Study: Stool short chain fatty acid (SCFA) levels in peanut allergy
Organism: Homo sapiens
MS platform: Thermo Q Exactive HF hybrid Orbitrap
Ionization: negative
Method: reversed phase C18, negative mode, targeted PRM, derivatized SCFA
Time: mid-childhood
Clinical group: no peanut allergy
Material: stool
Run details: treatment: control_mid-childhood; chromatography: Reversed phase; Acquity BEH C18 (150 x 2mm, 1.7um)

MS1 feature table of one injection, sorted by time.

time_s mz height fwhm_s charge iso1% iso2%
487 442.8949 1.4e4 4 - - -
487 241.8827 1.3e4 3 - - -
487 178.8148 1.9e4 4 - - -
487 235.8614 1.3e4 3 - - -
487 171.1021 9.4e3 2 - - -
487 165.8937 8.8e3 2 - - -
487 223.9024 8.7e3 2 - - -
487 389.8924 7.6e3 1 - - -
487 159.1019 7.1e3 2 - - -
487 255.9221 7.0e3 2 - - -
487 360.9749 6.5e3 2 - - -
487 174.0015 6.1e3 2 - - -
487 164.8961 4.9e3 2 - - -
487 215.8684 2.0e4 3 - - -
487 271.9215 2.0e4 4 - - -
487 247.9238 1.6e4 4 - - -
487 173.0814 1.2e4 3 - - -
487 182.9211 1.2e4 3 - - -
487 217.8656 1.1e4 3 - - -
487 205.8395 9.9e3 2 - - -
487 371.1005 9.7e3 2 - - -
487 324.9992 9.2e3 3 - - -
487 324.8827 8.6e3 3 - - -
487 292.1285 8.6e3 1 - - -
487 356.8312 7.9e3 2 - - -
487 163.9406 7.9e3 2 - - -
487 228.9024 7.8e3 2 - - -
487 234.9343 7.6e3 2 - - -
487 400.9099 7.6e3 1 - - -
487 254.9419 6.7e3 2 - - -
487 235.9922 6.1e3 1 - - -
487 189.1128 5.2e3 1 - - -
487 275.8799 2.5e4 6 - - -
487 253.9553 2.3e4 7 - - -
487 375.8786 2.1e4 6 - - -
487 302.8995 1.9e4 5 - - -
487 330.8997 1.7e4 5 - - -
487 301.9186 1.7e4 4 - - -
487 283.9137 1.6e4 2 - - -
487 261.8513 1.4e4 3 - - -
487 240.9109 1.3e4 4 - - -
487 189.9207 1.3e4 3 - - -
487 207.8367 1.0e4 2 - - -
487 309.8569 9.6e3 2 - - -
487 273.9187 8.2e3 2 - - -
487 350.8590 7.5e3 2 - - -
487 207.8776 6.2e3 2 - - -
488 228.1255 1.7e4 3 - - -
488 265.1094 1.5e4 3 - - -
488 292.9093 1.1e4 3 - - -
488 405.8770 9.5e3 4 - - -
488 279.9551 9.5e3 2 - - -
488 320.9042 9.4e3 2 - - -
488 187.9414 9.0e3 3 - - -
488 366.9312 8.6e3 2 - - -
488 222.9617 8.4e3 2 - - -
488 458.8625 7.6e3 2 - - -
488 321.9429 7.4e3 2 - - -
488 294.9855 1.3e4 2 - - -
488 307.8565 1.2e4 4 - - -
488 437.8492 1.2e4 3 - - -
488 322.9049 1.2e4 3 - - -
488 325.9016 1.1e4 3 - - -
488 277.8771 1.1e4 2 - - -
488 182.9881 1.0e4 3 - - -
488 376.9043 9.9e3 3 - - -
488 312.9357 8.3e3 2 - - -
488 392.8701 6.2e3 2 - - -
488 305.9180 1.6e4 4 - - -
488 316.8878 9.4e3 2 - - -
488 364.1350 9.2e3 2 - - -
488 317.0566 6.4e3 1 - - -
488 164.0458 6.4e3 2 - - -
488 233.9468 1.4e4 4 - - -
488 290.0376 1.4e4 2 - - -
488 219.9503 1.4e4 4 - - -
488 311.1691 1.1e4 3 - - -
488 282.9501 1.0e4 3 - - -
488 218.9702 7.0e3 3 - - -
489 174.9144 2.5e4 8 - - -
489 159.9786 1.5e4 3 - - -
489 488.8949 1.0e4 3 - - -
489 490.1997 1.5e4 2 - - -
489 224.4923 1.0e4 1 - - -
489 344.9794 9.8e3 1 - - -
489 464.8794 8.4e3 3 - - -
489 213.1039 3.1e4 57 - - -
489 436.0224 2.6e4 4 - - -
489 222.1457 1.7e4 1 - - -
489 332.0272 1.2e4 2 - - -
490 414.8905 1.5e4 2 - - -
490 313.1238 3.0e4 5 - - -
490 453.2289 2.8e4 3 - - -
490 329.1550 1.6e4 2 - - -
490 385.9395 1.3e4 3 - - -
490 181.0166 1.3e4 2 - - -
490 459.1584 2.8e4 5 - - -
490 366.0357 2.5e4 4 - - -
490 368.0350 2.2e4 2 - - -
490 361.9986 2.0e4 3 - - -
490 244.9855 1.7e4 5 - - -
490 196.9408 1.5e4 25 - - -
491 174.9969 2.3e4 7 - - -
491 181.9315 2.0e4 6 - - -
491 340.1039 2.9e4 6 - - -
491 232.9350 2.8e4 32 - - -
491 349.9725 2.6e4 6 - - -
491 427.9888 2.3e4 3 - - -
491 420.8419 2.1e4 6 - - -
491 289.1002 2.0e4 3 - - -
491 309.1400 2.2e4 6 - - -
491 294.9536 2.1e4 3 - - -
491 194.0567 2.4e4 4 - - -
491 260.0777 2.3e4 3 - - -
491 395.0205 2.0e4 4 - - -
491 436.0022 1.8e4 4 - - -
492 356.9826 2.4e4 4 - - -
492 232.9317 2.1e4 25 - - -
492 471.0888 1.9e4 2 - - -
492 307.8910 1.5e4 17 - - -
492 264.9348 2.4e4 2 - - -
492 228.1882 2.3e4 2 - - -
492 304.1449 2.2e4 2 - - -
492 179.0821 2.0e4 3 - - -
492 221.0806 1.8e4 2 - - -
492 361.8728 2.3e4 61 - - -
492 379.9225 2.0e4 8 - - -
492 254.9172 1.9e4 55 - - -
492 350.9240 1.9e4 3 - - -
492 321.9851 1.9e4 3 - - -
493 319.9874 2.8e4 6 - - -
493 298.9438 2.4e4 25 - - -
493 340.0247 1.7e4 3 - - -
493 180.9293 1.7e4 5 - - -
493 154.9951 1.6e4 1 - - -
493 174.9145 2.6e4 5 - - -
493 483.1587 2.4e4 1 - - -
493 219.1314 2.2e4 1 - - -
493 216.2302 1.9e4 1 - - -
493 201.1128 1.7e4 2 - - -
493 160.9754 1.5e4 60 - - -
493 197.9399 1.3e4 20 - - -
493 213.3892 1.3e4 1 - - -
493 330.1099 2.9e4 2 - - -
493 302.0150 2.3e4 3 - - -
493 320.8867 1.6e4 60 - - -
493 282.9500 1.6e4 13 - - -
493 235.8615 1.5e4 5 - - -
493 162.0190 1.3e4 2 - - -
494 291.8841 2.2e4 61 - - -
494 357.0848 1.5e4 2 - - -
494 427.8591 2.7e4 5 - - -
494 154.9954 1.8e4 34 - - -
494 244.9855 1.5e4 12 - - -
494 257.9192 1.3e4 59 - - -
494 154.9897 1.3e4 62 - - -
494 488.8294 1.1e4 60 - - -
494 304.0130 1.7e4 3 - - -
494 286.9085 1.5e4 61 - - -
494 208.0725 1.2e4 27 - - -
494 154.9179 1.0e4 13 - - -
494 288.9369 1.0e4 19 - - -
494 339.9100 9.7e3 3 - - -
494 255.9221 7.3e3 23 - - -
494 453.9270 7.1e3 1 - - -
495 209.9293 6.5e3 1 - - -
495 348.9508 6.4e3 1 - - -
495 207.9841 6.3e3 14 - - -
495 249.9050 5.2e3 23 - - -
495 447.9101 7.9e3 12 - - -
495 192.9707 7.7e3 14 - - -
495 190.8880 6.0e3 14 - - -
495 234.9119 3.0e4 79 - - -
495 155.0306 7.2e3 59 - - -
495 188.9072 6.5e3 14 - - -
495 173.9440 5.8e3 2 - - -
495 384.8756 4.9e3 2 - - -
495 172.9291 4.9e3 2 - - -
495 212.0199 8.8e3 8 - - -
495 193.9263 6.5e3 4 - - -
496 247.9239 2.0e4 61 - - -
496 255.9510 1.4e4 60 - - -
496 199.0021 7.4e3 33 - - -
496 287.9131 6.7e3 2 - - -
496 231.9555 6.0e3 8 - - -
496 225.9156 5.3e3 3 - - -
496 189.0528 5.1e3 11 - - -
496 366.9312 6.9e3 7 - - -
496 215.0097 2.2e4 2 - - -
496 225.1668 1.6e4 5 - - -
496 239.0149 7.0e3 58 - - -
496 267.8483 6.2e3 12 - - -
496 288.9151 5.8e3 1 - - -
496 295.8821 5.7e3 1 - - -
496 237.9078 5.6e3 5 - - -
496 444.8920 5.4e3 2 - - -
496 180.9230 1.6e4 20 - - -
496 250.1450 9.3e3 58 - - -
496 199.8991 9.3e3 8 - - -
496 360.9749 5.8e3 4 - - -
